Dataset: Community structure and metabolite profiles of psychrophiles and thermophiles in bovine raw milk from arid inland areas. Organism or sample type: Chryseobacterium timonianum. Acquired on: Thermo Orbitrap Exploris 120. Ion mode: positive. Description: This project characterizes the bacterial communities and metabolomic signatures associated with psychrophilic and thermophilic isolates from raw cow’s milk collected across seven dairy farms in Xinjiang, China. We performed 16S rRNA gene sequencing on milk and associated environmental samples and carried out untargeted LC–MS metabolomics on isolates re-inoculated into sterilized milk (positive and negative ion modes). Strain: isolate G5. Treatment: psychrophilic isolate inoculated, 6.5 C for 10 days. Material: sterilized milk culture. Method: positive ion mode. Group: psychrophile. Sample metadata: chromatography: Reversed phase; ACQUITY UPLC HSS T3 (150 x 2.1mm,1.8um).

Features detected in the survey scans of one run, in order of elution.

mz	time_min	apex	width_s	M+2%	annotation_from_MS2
200.2012	7.12	5.9e5	3	-
474.8274	7.12	4.5e5	3	-
368.3894	7.13	6.3e5	20	-
862.2322	7.13	4.2e5	4	-
864.2151	7.13	5.9e5	3	-
242.2482	7.13	3.8e5	5	-
863.6201	7.14	4.6e5	3	-
782.1639	7.14	4.0e5	3	-
582.4734	7.15	6.1e5	2	-
688.5230	7.16	1.0e6	5	-
711.5226	7.16	4.2e5	2	-
693.4786	7.16	5.3e5	6	-
850.6244	7.17	7.0e5	4	-
606.4278	7.17	5.3e5	5	-
649.4505	7.18	1.1e6	6	-
368.4258	7.18	5.3e5	7	-
531.4390	7.18	4.7e5	9	-
644.4955	7.19	1.9e6	6	-
605.4246	7.19	1.4e6	5	-
781.9648	7.19	5.1e5	5	-
861.8312	7.20	4.5e5	6	-
843.6134	7.20	4.1e5	9	-
368.3531	7.20	4.3e5	11	-
310.3111	7.21	3.6e6	5	-
600.4694	7.21	2.6e6	6	9
862.8234	7.21	8.7e5	2	-
556.4429	7.22	3.0e6	6	8
852.6059	7.22	8.2e5	7	-
850.2217	7.22	5.6e5	4	-
776.5737	7.22	4.5e5	4	-
561.3984	7.23	1.9e6	5	-
111.1170	7.23	4.4e5	4	-
849.0009	7.23	4.2e5	11	-
843.8138	7.23	4.0e5	9	-
308.2591	7.23	3.9e5	3	-
512.4166	7.23	3.3e6	6	-
199.1697	7.23	6.8e5	3	-
737.5034	7.23	4.0e5	3	-
280.2641	7.24	7.7e6	3	-
263.2375	7.24	6.9e5	3	-
517.3719	7.25	2.0e6	6	-
341.3979	7.25	9.9e5	12	-
732.5472	7.25	6.2e5	4	-
888.6640	7.25	3.8e5	7	-
485.1135	7.26	4.0e6	3	26
463.1315	7.26	2.6e6	3	27
445.1210	7.26	2.0e6	3	30
297.0831	7.26	8.7e5	3	-
223.0640	7.26	8.1e5	6	-
304.2642	7.26	5.5e5	3	-
480.1580	7.27	1.0e6	3	24
340.3944	7.27	3.5e6	11	-
371.1020	7.27	1.3e6	5	17
322.2747	7.28	2.9e6	3	-	C20H36NO2+
865.0068	7.28	4.6e5	3	-
817.5809	7.28	4.1e5	2	-
781.5633	7.28	3.9e5	2	-
972.6974	7.29	5.5e5	2	-
888.4804	7.29	4.3e5	14	-
887.4221	7.30	3.8e5	1	-
628.1961	7.31	5.3e6	4	38
593.1590	7.31	8.3e5	7	-
633.1513	7.32	3.1e6	4	39
228.2326	7.32	5.7e5	3	-
782.3578	7.32	4.2e5	4	-
518.3751	7.32	5.3e5	4	-
656.2279	7.32	3.9e5	3	-
473.3458	7.34	2.4e6	4	-
849.2020	7.34	5.3e5	3	-
429.3196	7.34	3.9e6	3	-
468.3904	7.34	2.6e6	3	-
424.3643	7.34	1.7e6	4	-
887.6848	7.34	9.8e5	3	-
864.0138	7.34	7.4e5	2	-
848.4086	7.34	6.3e5	1	-
887.4215	7.34	4.2e5	2	-
850.8246	7.35	5.6e5	4	-
110.0202	7.35	6.8e6	4	-
363.3114	7.35	9.0e5	3	-
336.3120	7.35	8.9e5	3	-
843.8138	7.35	5.1e5	1	-
341.2669	7.36	2.8e6	3	-
319.2849	7.36	1.0e6	3	-
385.2933	7.36	3.0e6	4	-
380.3379	7.36	1.3e6	3	-
352.3217	7.38	1.3e6	4	-
374.3037	7.38	1.0e6	3	-
783.5472	7.38	3.9e5	7	-
851.8156	7.40	1.0e6	2	-
496.3854	7.40	9.7e5	7	-
853.3977	7.40	6.4e5	6	-
887.4782	7.40	5.9e5	5	-
369.2620	7.40	5.7e5	8	-
862.2317	7.40	5.0e5	1	-
816.5894	7.40	4.4e5	2	-
633.4194	7.40	4.1e5	3	-
628.4645	7.40	4.1e5	7	-
844.8043	7.40	4.0e5	3	-
110.0202	7.40	5.9e6	6	-
501.3409	7.40	1.5e6	7	-
457.3143	7.40	1.5e6	8	-
413.2882	7.40	1.5e6	7	-
540.4118	7.40	9.6e5	7	-	C27H58NO9+
545.3671	7.40	8.5e5	7	-
584.4382	7.40	6.9e5	7	-
847.2191	7.40	6.7e5	2	-
408.3328	7.40	6.5e5	4	-
427.2465	7.40	4.7e5	2	-
680.3497	7.40	4.1e5	2	-
778.1567	7.40	3.9e5	6	-
637.3066	7.41	6.2e6	3	7
654.3334	7.41	3.5e6	3	11
659.2887	7.41	2.6e6	3	10
682.3644	7.41	9.4e5	3	-
407.6565	7.41	4.4e5	3	-
531.2750	7.44	7.2e5	2	-
548.3020	7.44	6.0e5	2	-
553.2569	7.44	7.2e5	3	-
576.3328	7.44	4.0e5	2	-
888.4805	7.46	4.0e5	2	-
779.3499	7.47	4.3e5	2	-
